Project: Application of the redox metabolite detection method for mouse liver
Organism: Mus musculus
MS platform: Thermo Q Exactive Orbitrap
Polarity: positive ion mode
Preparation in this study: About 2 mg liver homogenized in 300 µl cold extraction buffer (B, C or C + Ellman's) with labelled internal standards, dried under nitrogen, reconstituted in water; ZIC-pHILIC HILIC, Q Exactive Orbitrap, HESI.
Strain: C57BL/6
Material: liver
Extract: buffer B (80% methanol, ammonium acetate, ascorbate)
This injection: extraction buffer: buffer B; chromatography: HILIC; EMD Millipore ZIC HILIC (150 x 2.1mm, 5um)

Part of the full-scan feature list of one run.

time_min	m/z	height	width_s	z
9.04	517.120	8.6e4	7	-
9.04	87.017	8.1e4	13	-
9.04	94.062	7.0e4	12	-
9.04	380.241	6.4e4	55	-
9.07	98.984	1.5e5	7	-
9.07	273.018	1.4e5	22	-
9.07	473.084	1.3e5	15	-
9.07	80.049	1.1e5	28	-
9.07	126.029	1.1e5	16	-
9.07	126.059	1.1e5	16	-
9.07	246.091	9.3e4	13	-
9.07	400.029	9.3e4	24	-
9.07	378.047	7.3e4	12	-
9.09	314.136	8.0e4	12	-
9.09	119.035	5.9e4	18	-
9.09	171.080	4.5e4	15	-
9.09	167.154	4.4e4	13	-
9.12	313.143	1.3e5	694	-
9.12	367.149	9.4e4	21	-
9.12	398.020	8.2e4	22	-
9.12	849.128	6.6e4	12	-
9.12	85.028	6.3e4	19	-
9.12	280.105	5.6e4	22	-
9.12	91.770	4.7e4	13	-
9.14	127.019	1.9e5	16	-
9.14	229.118	1.7e5	15	-
9.14	876.108	1.4e5	13	-
9.14	128.107	8.3e4	28	-
9.14	130.087	7.8e4	16	-
9.14	138.055	5.8e4	6	-
9.14	130.068	4.7e4	16	-
9.17	246.022	1.5e5	19	-
9.17	190.119	1.5e5	24	-
9.17	217.129	1.3e5	12	-
9.17	525.044	1.2e5	24	-
9.17	247.092	1.2e5	10	-
9.17	204.995	8.7e4	22	-
9.17	468.389	7.2e4	51	-
9.17	415.211	6.5e4	27	-
9.17	878.104	6.3e4	18	-
